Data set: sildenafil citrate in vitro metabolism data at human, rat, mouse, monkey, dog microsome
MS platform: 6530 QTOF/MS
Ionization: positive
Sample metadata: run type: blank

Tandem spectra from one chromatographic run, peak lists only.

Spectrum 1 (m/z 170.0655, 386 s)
major (> 10 %) | 102.943; 103.053; 109.966; 128.933; 130.934

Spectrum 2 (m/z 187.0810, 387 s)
major (> 10 %) | 100.957; 102.956; 107.917; 128.959; 144.926
minor (≤ 10 %) | 101.078; 101.958; 102.050; 103.940; 124.940; 127.986; 129.072; 140.933

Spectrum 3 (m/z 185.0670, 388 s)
major (> 10 %) | 100.957; 102.941; 103.941; 106.940
minor (≤ 10 %) | 100.036; 104.927; 116.058; 118.919; 122.972; 130.164; 143.965; 182.899

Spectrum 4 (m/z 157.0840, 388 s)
major (> 10 %) | 100.953; 101.018; 102.955; 103.963; 132.150

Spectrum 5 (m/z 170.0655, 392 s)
major (> 10 %) | 100.955; 102.946; 103.946; 104.944; 106.066; 112.970; 115.925; 129.965; 141.938
minor (≤ 10 %) | 102.994; 105.061; 159.949

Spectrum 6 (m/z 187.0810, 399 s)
major (> 10 %) | 100.957; 102.951; 103.004; 103.960; 105.065; 105.931; 116.969; 124.964; 132.968; 161.918; 162.924
minor (≤ 10 %) | 101.950; 101.976; 102.036; 109.970; 111.904; 114.028; 116.894; 129.966; 131.945; 152.046; 174.877; 182.886

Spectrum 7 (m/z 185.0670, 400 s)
major (> 10 %) | 100.954; 101.960; 102.944; 140.946; 143.917
minor (≤ 10 %) | 101.036; 101.087; 104.932; 117.961; 120.934; 121.089; 123.929; 124.035; 124.927; 126.939; 142.929; 160.114

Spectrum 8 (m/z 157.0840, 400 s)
major (> 10 %) | 102.940; 116.062; 125.936; 130.950; 150.808
minor (≤ 10 %) | 102.988; 103.118; 131.090; 144.973

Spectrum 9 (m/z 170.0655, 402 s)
major (> 10 %) | 102.954; 103.943; 134.920; 140.930; 142.065; 148.013; 166.945
minor (≤ 10 %) | 101.014; 148.126; 148.168

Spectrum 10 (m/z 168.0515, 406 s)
major (> 10 %) | 100.951; 102.946; 109.064; 128.060; 128.963; 142.921; 154.897
minor (≤ 10 %) | 112.857

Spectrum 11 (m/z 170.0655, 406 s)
major (> 10 %) | 100.963; 102.947; 103.012; 106.037; 122.963; 130.898; 141.916; 142.063; 142.925; 149.009
minor (≤ 10 %) | 126.917; 128.884; 161.106

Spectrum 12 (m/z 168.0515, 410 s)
major (> 10 %) | 102.940; 103.006; 104.955; 111.007; 115.053; 124.958; 139.911
minor (≤ 10 %) | 102.130; 103.059; 106.998; 127.840; 133.030; 146.009

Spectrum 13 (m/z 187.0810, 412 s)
major (> 10 %) | 100.956; 101.968; 102.944; 105.055; 120.967; 129.015; 143.983; 162.922
minor (≤ 10 %) | 102.030; 102.090; 103.014; 104.932; 107.131; 108.958; 112.005; 123.939; 128.935; 128.967; 134.890; 144.133; 146.023; 166.020

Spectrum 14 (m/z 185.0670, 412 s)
major (> 10 %) | 100.957; 102.941; 104.012; 104.966; 122.956; 153.902
minor (≤ 10 %) | 104.942; 108.961; 128.956; 131.908; 138.954; 142.919; 154.972; 161.938

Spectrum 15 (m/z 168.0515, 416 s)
major (> 10 %) | 102.045; 102.943; 104.941; 105.014; 108.868; 109.049; 109.068; 110.956; 128.962; 161.116

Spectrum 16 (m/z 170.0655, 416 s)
major (> 10 %) | 100.950; 102.956; 103.006; 106.020; 112.010; 129.971; 153.065
minor (≤ 10 %) | 106.893

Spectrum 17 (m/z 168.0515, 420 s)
major (> 10 %) | 100.962; 101.956; 102.943; 110.961; 120.946; 122.955
minor (≤ 10 %) | 102.074; 138.938; 149.196

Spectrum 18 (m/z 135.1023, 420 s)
major (> 10 %) | 100.950; 102.944; 104.952; 107.059; 121.081
minor (≤ 10 %) | 129.880

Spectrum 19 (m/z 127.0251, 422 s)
major (> 10 %) | 102.955; 109.946; 121.778
minor (≤ 10 %) | 103.021; 103.173; 111.783

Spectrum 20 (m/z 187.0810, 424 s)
major (> 10 %) | 100.959; 102.003; 102.945; 104.966; 108.971; 161.908
minor (≤ 10 %) | 101.856; 101.959; 103.954; 118.992; 120.952; 126.878; 126.935; 128.942; 181.002

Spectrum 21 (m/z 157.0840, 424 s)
major (> 10 %) | 100.954; 102.002; 102.942; 104.956; 108.041; 118.921; 134.893; 157.085
minor (≤ 10 %) | 105.956; 144.939; 149.902

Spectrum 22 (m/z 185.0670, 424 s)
major (> 10 %) | 100.957; 102.941; 131.902; 142.931
minor (≤ 10 %) | 101.954; 104.928; 106.958; 110.958; 125.931; 143.938; 144.962; 166.925

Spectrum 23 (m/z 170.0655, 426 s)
major (> 10 %) | 100.955; 102.091; 102.941; 106.966; 111.032
minor (≤ 10 %) | 103.062; 108.963; 109.130; 123.031; 123.938; 124.100; 142.881; 160.204

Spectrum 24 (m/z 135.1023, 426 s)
major (> 10 %) | 115.049; 118.915; 122.058
minor (≤ 10 %) | 118.989

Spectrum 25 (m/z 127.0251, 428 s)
major (> 10 %) | 122.963; 123.273
minor (≤ 10 %) | 107.474

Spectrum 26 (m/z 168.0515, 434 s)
major (> 10 %) | 101.954; 107.088; 146.002; 154.059; 160.044

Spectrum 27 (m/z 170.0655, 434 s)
major (> 10 %) | 100.962; 101.051; 102.950; 105.031; 129.966; 134.904; 154.929
minor (≤ 10 %) | 114.952; 115.018; 123.867; 164.863

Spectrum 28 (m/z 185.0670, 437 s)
major (> 10 %) | 100.957; 101.960; 102.939; 105.961; 112.928; 120.950; 141.946; 142.917; 144.920
minor (≤ 10 %) | 103.006; 104.932; 122.937; 124.938; 140.955; 147.099; 161.925

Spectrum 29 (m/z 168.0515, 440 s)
major (> 10 %) | 100.970; 104.054; 105.020; 105.143; 112.077; 121.084; 121.835; 129.964; 142.928; 147.189; 152.916

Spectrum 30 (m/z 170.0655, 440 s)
major (> 10 %) | 102.948; 103.005; 107.050; 108.959; 131.899
minor (≤ 10 %) | 117.905; 161.091

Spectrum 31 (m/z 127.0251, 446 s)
major (> 10 %) | 103.052; 111.855
minor (≤ 10 %) | 112.319; 116.329; 118.440; 122.919

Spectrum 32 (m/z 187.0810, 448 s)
major (> 10 %) | 100.958; 102.954; 132.961; 144.922
minor (≤ 10 %) | 103.006; 103.045; 104.966; 106.899; 106.952; 116.969; 140.934

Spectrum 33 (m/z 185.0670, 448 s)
major (> 10 %) | 100.958; 126.932; 160.918
minor (≤ 10 %) | 102.942; 104.926; 104.950; 122.948; 142.909; 157.020

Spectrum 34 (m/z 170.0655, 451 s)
major (> 10 %) | 101.027; 102.945; 102.991; 104.970; 115.055; 118.916; 123.166; 125.930; 126.926
minor (≤ 10 %) | 140.874

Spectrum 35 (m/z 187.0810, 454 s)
major (> 10 %) | 100.959; 102.956; 126.943
minor (≤ 10 %) | 101.965; 102.089; 103.954; 104.995; 114.987; 134.901

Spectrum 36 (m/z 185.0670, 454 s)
major (> 10 %) | 100.956; 102.944; 143.935
minor (≤ 10 %) | 101.959; 102.091; 103.940; 104.949; 108.053; 122.934; 129.961; 130.057; 141.961; 142.938; 178.882

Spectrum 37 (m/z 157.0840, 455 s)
major (> 10 %) | 101.967; 104.849; 105.007; 115.057; 118.920; 132.899; 143.933

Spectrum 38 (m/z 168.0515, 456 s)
major (> 10 %) | 100.967; 102.953; 104.950; 118.922; 125.919; 135.898
minor (≤ 10 %) | 113.863; 122.018; 133.010; 155.154

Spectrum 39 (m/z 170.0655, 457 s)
major (> 10 %) | 100.949; 102.941; 103.142; 103.940; 103.991; 104.939; 105.114; 113.967; 120.945; 121.064; 128.062; 128.954; 129.965; 134.899; 136.995; 142.939; 160.910; 162.922
minor (≤ 10 %) | 111.022; 116.933; 148.197; 156.120; 156.863

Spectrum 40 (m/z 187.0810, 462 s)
major (> 10 %) | 100.955; 102.947; 103.023; 104.046; 104.936; 114.975; 134.906
minor (≤ 10 %) | 101.024; 101.962; 124.928; 126.933; 142.928; 160.108; 168.913
